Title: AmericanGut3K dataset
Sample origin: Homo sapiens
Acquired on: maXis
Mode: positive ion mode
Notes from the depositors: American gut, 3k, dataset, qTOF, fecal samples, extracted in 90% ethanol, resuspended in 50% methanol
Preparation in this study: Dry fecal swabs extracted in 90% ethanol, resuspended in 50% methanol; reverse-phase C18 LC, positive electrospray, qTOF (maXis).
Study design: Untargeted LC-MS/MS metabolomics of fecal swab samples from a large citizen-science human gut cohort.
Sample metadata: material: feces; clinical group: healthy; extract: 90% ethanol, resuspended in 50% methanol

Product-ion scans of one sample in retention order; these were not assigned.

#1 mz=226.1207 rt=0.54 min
major [over 50%] at m/z 209.092.
moderate [15 to 50%] at m/z 181.095 210.090.
minor [up to 15%] at m/z 84.045 153.102 155.052 162.055 163.087 167.077 181.062 183.149 208.091 209.034 211.143.

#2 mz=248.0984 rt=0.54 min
major [over 50%] at m/z 248.100.
moderate [15 to 50%] at m/z 114.055 212.127 230.021 231.101.
minor [up to 15%] at m/z 82.037 102.057 116.106 166.055 171.009 211.039 220.108 232.115 246.160.

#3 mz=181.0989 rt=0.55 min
major [over 50%] at m/z 181.097.
moderate [15 to 50%] at m/z 163.087.
minor [up to 15%] at m/z 112.043 120.070 121.039 121.064 123.041 136.077 139.050 150.053 155.055 164.088 165.046 177.059.

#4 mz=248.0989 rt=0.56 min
major [over 50%] at m/z 84.083 119.020 131.085 166.097 171.036 173.057 201.120.
moderate [15 to 50%] at m/z 84.047 85.088 144.046 145.073 148.088 154.060 164.074.

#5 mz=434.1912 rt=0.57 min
major [over 50%] at m/z 434.188.
minor [up to 15%] at m/z 127.086 198.159 201.071 233.037 235.059 257.201 306.141 316.164 330.143 360.093 374.164 432.155 432.207.

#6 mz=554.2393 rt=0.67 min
major [over 50%] at m/z 227.103 371.143.
moderate [15 to 50%] at m/z 166.083 192.064 323.124 335.125 354.136.
minor [up to 15%] at m/z 120.078 138.054 204.068 228.103 254.111 353.135 370.208.

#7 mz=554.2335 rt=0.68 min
major [over 50%] at m/z 227.102 371.144.
moderate [15 to 50%] at m/z 192.062 323.124 335.121 353.136 372.151.
minor [up to 15%] at m/z 116.073 209.094 220.060 239.101 288.102 336.130 552.216.

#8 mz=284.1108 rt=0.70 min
major [over 50%] at m/z 284.109.
moderate [15 to 50%] at m/z 140.069.
minor [up to 15%] at m/z 99.046 137.044 138.092 147.039 160.107 168.113 191.066 193.089 238.121 239.143 265.114 282.130.

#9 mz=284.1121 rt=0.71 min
major [over 50%] at m/z 284.110.
minor [up to 15%] at m/z 97.027 115.098 137.045 140.069 148.067 152.053 156.076 166.092 168.110 185.040 236.986 264.089 267.137.

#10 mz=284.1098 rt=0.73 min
major [over 50%] at m/z 284.112.
minor [up to 15%] at m/z 111.074 137.044 162.066 181.099 205.135 212.084 214.193 238.110 239.107 266.103 268.075 277.064 278.060.

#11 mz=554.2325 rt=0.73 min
major [over 50%] at m/z 371.147.
moderate [15 to 50%] at m/z 166.083 192.069 227.108 323.123 335.121.
minor [up to 15%] at m/z 220.057 283.061 293.110 354.145 372.138 374.164 465.789 520.242.

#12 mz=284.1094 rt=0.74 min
major [over 50%] at m/z 284.109.
minor [up to 15%] at m/z 123.055 124.038 128.073 137.045 151.092 156.104 164.096 166.082 185.045 192.063 197.107 239.116 241.147.

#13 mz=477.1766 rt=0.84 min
major [over 50%] at m/z 276.075 477.176.
moderate [15 to 50%] at m/z 258.071 294.090.
minor [up to 15%] at m/z 128.002 143.072 200.055 218.068 220.114 242.103 259.082 261.144 459.160 475.243.

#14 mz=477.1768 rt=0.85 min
major [over 50%] at m/z 477.176.
moderate [15 to 50%] at m/z 258.068 276.075 294.084.
minor [up to 15%] at m/z 86.096 191.074 218.070 220.120 243.129 260.152 277.072 347.110 411.136 460.166.

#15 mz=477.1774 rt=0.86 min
major [over 50%] at m/z 276.075 477.174.
moderate [15 to 50%] at m/z 258.074 294.088 459.162.
minor [up to 15%] at m/z 128.001 146.015 218.072 236.080 242.099 259.067 260.153 261.138 277.076.

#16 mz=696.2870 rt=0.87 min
major [over 50%] at m/z 477.175.
moderate [15 to 50%] at m/z 276.077 294.086 478.181.
minor [up to 15%] at m/z 218.070 236.082 246.064 258.064 259.070 411.146 459.168 476.525 479.170 481.183.

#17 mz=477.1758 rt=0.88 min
major [over 50%] at m/z 477.177.
moderate [15 to 50%] at m/z 276.076 294.087.
minor [up to 15%] at m/z 128.002 146.015 164.024 218.072 236.079 242.100 243.139 258.070 260.160 261.146 277.081.

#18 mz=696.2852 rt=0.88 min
major [over 50%] at m/z 477.176.
moderate [15 to 50%] at m/z 276.075 478.179.
minor [up to 15%] at m/z 200.060 218.070 236.081 258.065 294.085 347.115 388.128 459.165 477.094 479.185 481.191.

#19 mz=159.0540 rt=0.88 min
major [over 50%] at m/z 148.047 159.054.
moderate [15 to 50%] at m/z 81.019 84.080 89.964 95.050 112.086 112.110 113.065 116.069 136.023 140.068 146.002 150.052.

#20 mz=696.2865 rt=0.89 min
major [over 50%] at m/z 477.175.
moderate [15 to 50%] at m/z 276.073 478.181.
minor [up to 15%] at m/z 128.003 218.072 246.068 258.066 294.088 347.122 441.160 459.163 477.054 479.175 481.189.

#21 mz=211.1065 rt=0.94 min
major [over 50%] at m/z 195.121.
moderate [15 to 50%] at m/z 133.087.
minor [up to 15%] at m/z 89.059 120.041 121.073 151.096 163.101 164.102 175.087 192.095 193.055 193.103 195.065 205.131.

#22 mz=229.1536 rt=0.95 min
major [over 50%] at m/z 229.153.
minor [up to 15%] at m/z 87.912 150.085 156.055 163.035 168.135 177.044 181.972 182.115 183.073 183.151 185.088 211.099 212.096.

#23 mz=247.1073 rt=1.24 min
major [over 50%] at m/z 247.110.
moderate [15 to 50%] at m/z 160.076 201.106 201.115 228.110.
minor [up to 15%] at m/z 132.043 147.118 158.095 161.082 182.029 186.085 202.130 204.070 216.091.

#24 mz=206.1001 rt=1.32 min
major [over 50%] at m/z 188.070.
moderate [15 to 50%] at m/z 118.066 146.060.
minor [up to 15%] at m/z 132.082 142.037 142.067 143.072 144.079 145.084 147.061 159.093 160.076 170.060 189.074.

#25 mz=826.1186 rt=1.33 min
major [over 50%] at m/z 622.027.
moderate [15 to 50%] at m/z 188.071.
minor [up to 15%] at m/z 205.097 289.052 291.080 355.722 380.867 414.957 498.059 540.015 621.635 623.031 644.017 718.260.

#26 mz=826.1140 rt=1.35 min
major [over 50%] at m/z 622.027.
moderate [15 to 50%] at m/z 205.094 623.036.
minor [up to 15%] at m/z 165.102 188.066 189.077 223.002 260.053 269.086 415.973 477.990 534.569 539.192 639.119.

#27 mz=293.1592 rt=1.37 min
major [over 50%] at m/z 275.152.
moderate [15 to 50%] at m/z 257.140 293.158.
minor [up to 15%] at m/z 131.068 132.066 165.016 174.054 186.092 215.114 219.157 248.107 249.063 276.149 291.097.

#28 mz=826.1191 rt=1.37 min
major [over 50%] at m/z 622.030.
moderate [15 to 50%] at m/z 188.071 205.100 623.032.
minor [up to 15%] at m/z 146.061 189.076 245.936 415.966 430.123 540.005 541.421 621.940 631.196 634.609.

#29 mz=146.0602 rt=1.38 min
major [over 50%] at m/z 146.061.
moderate [15 to 50%] at m/z 118.067.
minor [up to 15%] at m/z 84.083 84.958 107.049 121.965 127.005 129.104 143.035.

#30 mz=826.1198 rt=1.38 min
major [over 50%] at m/z 622.033.
moderate [15 to 50%] at m/z 188.071 205.097 623.039.
minor [up to 15%] at m/z 206.102 244.931 269.935 305.108 356.950 403.118 418.073 455.983 510.599 540.007.

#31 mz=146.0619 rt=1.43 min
major [over 50%] at m/z 146.060.
moderate [15 to 50%] at m/z 118.065.
minor [up to 15%] at m/z 84.962 91.053 119.066 123.041 129.099.

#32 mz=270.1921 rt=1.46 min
major [over 50%] at m/z 211.144 270.188.
moderate [15 to 50%] at m/z 183.149.
minor [up to 15%] at m/z 89.004 128.939 133.081 134.096 137.099 166.125 179.005 223.279 226.054 251.153 268.058.

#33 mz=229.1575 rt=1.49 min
major [over 50%] at m/z 116.069 229.156.
moderate [15 to 50%] at m/z 86.095.
minor [up to 15%] at m/z 114.972 125.093 133.048 136.956 176.962 182.098 183.109 185.161 197.101 201.156 217.085.

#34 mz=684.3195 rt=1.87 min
major [over 50%] at m/z 684.317.
moderate [15 to 50%] at m/z 143.083 171.080 229.117 300.118 553.264 622.036.
minor [up to 15%] at m/z 228.003 352.080 441.092 456.209 528.640 599.211 682.257.

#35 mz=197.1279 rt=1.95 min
major [over 50%] at m/z 134.097 197.126.
minor [up to 15%] at m/z 80.035 84.080 119.074 124.070 127.148 130.087 168.059 173.104 174.115 174.971 176.057 181.109.

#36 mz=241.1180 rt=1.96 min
major [over 50%] at m/z 134.097 197.128.
moderate [15 to 50%] at m/z 198.130.
minor [up to 15%] at m/z 84.079 86.095 106.063 128.080 130.086 133.084 135.099 151.125 152.109 195.088 241.121.

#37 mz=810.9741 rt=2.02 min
major [over 50%] at m/z 168.065 170.081 188.091.
moderate [15 to 50%] at m/z 128.072 138.052 186.072 189.093 200.056 421.146 423.163 608.231 609.234.
minor [up to 15%] at m/z 218.065 405.145.

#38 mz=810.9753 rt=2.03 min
major [over 50%] at m/z 170.081 188.090.
moderate [15 to 50%] at m/z 128.069 138.054 168.064 204.086 421.146 608.232.
minor [up to 15%] at m/z 146.080 189.093 218.068 405.166 423.164 810.974.

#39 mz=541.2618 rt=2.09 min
major [over 50%] at m/z 541.265.
moderate [15 to 50%] at m/z 156.087 169.131 239.091 341.185 369.174 538.247 539.223.
minor [up to 15%] at m/z 244.070 271.109 284.113 460.221 524.216 538.210.

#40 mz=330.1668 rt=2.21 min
major [over 50%] at m/z 106.049 197.127.
moderate [15 to 50%] at m/z 86.098 87.099 103.037 187.143 215.141 225.122 265.127 270.097 275.113 312.154 328.094 328.158.

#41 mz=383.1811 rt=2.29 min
major [over 50%] at m/z 383.176.
moderate [15 to 50%] at m/z 84.082 130.064 130.086 138.056 166.087 209.085 222.090 226.129 269.147 324.137 367.167 381.184.
minor [up to 15%] at m/z 180.177.

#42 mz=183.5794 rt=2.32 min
major [over 50%] at m/z 161.065.
moderate [15 to 50%] at m/z 139.053 145.017 148.057 163.029.
minor [up to 15%] at m/z 113.964 123.083 133.018 138.011 138.908 139.082 159.969 162.064 163.060.

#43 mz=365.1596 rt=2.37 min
major [over 50%] at m/z 363.162.
minor [up to 15%] at m/z 305.157 306.160 365.163.

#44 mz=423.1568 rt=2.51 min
major [over 50%] at m/z 421.168.
moderate [15 to 50%] at m/z 363.161 423.157.
minor [up to 15%] at m/z 168.115 244.108 251.077 259.089 277.095 305.158 364.161 365.162 403.156.

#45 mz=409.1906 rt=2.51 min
major [over 50%] at m/z 407.188.
minor [up to 15%] at m/z 349.183 409.189.

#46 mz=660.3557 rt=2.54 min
major [over 50%] at m/z 545.287 660.359.
moderate [15 to 50%] at m/z 116.068 159.115 189.077 228.097 246.108 258.105 290.115 333.149 527.282 657.229 658.346.
minor [up to 15%] at m/z 201.126.

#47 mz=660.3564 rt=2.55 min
major [over 50%] at m/z 545.290 660.354.
moderate [15 to 50%] at m/z 143.116 171.077 228.094 301.161 331.200 396.186 517.292 527.284 546.301.
minor [up to 15%] at m/z 201.127 306.129 657.285.

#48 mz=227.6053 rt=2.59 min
major [over 50%] at m/z 183.079 205.091.
moderate [15 to 50%] at m/z 145.016 161.066 163.028 174.071 207.054.
minor [up to 15%] at m/z 126.042 139.052 180.103 181.039 205.036 208.092 225.061.

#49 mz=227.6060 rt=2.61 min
major [over 50%] at m/z 205.090 207.054.
moderate [15 to 50%] at m/z 145.017 161.066 181.038 183.075 189.043.
minor [up to 15%] at m/z 153.075 163.027 180.102 191.105 196.084 208.091 226.064.

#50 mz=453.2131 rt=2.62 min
major [over 50%] at m/z 451.215.
minor [up to 15%] at m/z 393.211 453.213.

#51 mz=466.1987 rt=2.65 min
major [over 50%] at m/z 407.190 466.200.
moderate [15 to 50%] at m/z 349.183.
minor [up to 15%] at m/z 116.071 148.110 205.074 241.074 277.130 335.133 381.161 408.193 446.224 463.209 464.213.

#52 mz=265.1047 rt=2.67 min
major [over 50%] at m/z 265.102.
minor [up to 15%] at m/z 127.072 145.083 146.056 151.069 156.100 158.045 186.092 198.101 205.046 221.069 234.054 237.940 248.121.

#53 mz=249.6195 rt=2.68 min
major [over 50%] at m/z 227.104.
moderate [15 to 50%] at m/z 145.017 163.028 183.079 189.045 205.090 207.053 233.068.
minor [up to 15%] at m/z 139.051 161.064 181.041 205.037 225.062 228.112.

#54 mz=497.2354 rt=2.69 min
major [over 50%] at m/z 497.236.
minor [up to 15%] at m/z 116.071 136.078 199.088 249.118 257.164 270.113 383.876 480.186 494.206 494.288 495.157 495.239 495.308.

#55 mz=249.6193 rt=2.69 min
major [over 50%] at m/z 207.054 227.104 233.069.
moderate [15 to 50%] at m/z 161.066 163.026 183.078 205.090 218.101.
minor [up to 15%] at m/z 89.059 145.019 174.072 181.040 189.042 196.087.

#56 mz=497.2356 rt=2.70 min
major [over 50%] at m/z 495.242.
moderate [15 to 50%] at m/z 497.239.
minor [up to 15%] at m/z 437.237 438.242.

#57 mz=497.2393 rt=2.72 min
major [over 50%] at m/z 495.241.
minor [up to 15%] at m/z 437.236 438.240 497.241.

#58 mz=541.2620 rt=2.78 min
major [over 50%] at m/z 541.263.
minor [up to 15%] at m/z 116.069 127.041 180.100 182.086 214.060 235.141 293.681 310.132 415.257 435.228 539.218 539.265 539.326.

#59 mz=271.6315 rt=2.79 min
major [over 50%] at m/z 207.055 249.117 251.079.
moderate [15 to 50%] at m/z 145.016 161.064 163.027 174.071 183.077 189.042 196.085 227.105 233.072.
minor [up to 15%] at m/z 89.062 139.054.

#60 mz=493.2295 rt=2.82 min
major [over 50%] at m/z 182.082 269.114.
moderate [15 to 50%] at m/z 136.077 223.105 270.115 491.258.
minor [up to 15%] at m/z 116.072 183.080 188.110 197.128 201.131 312.155 475.285 490.168.
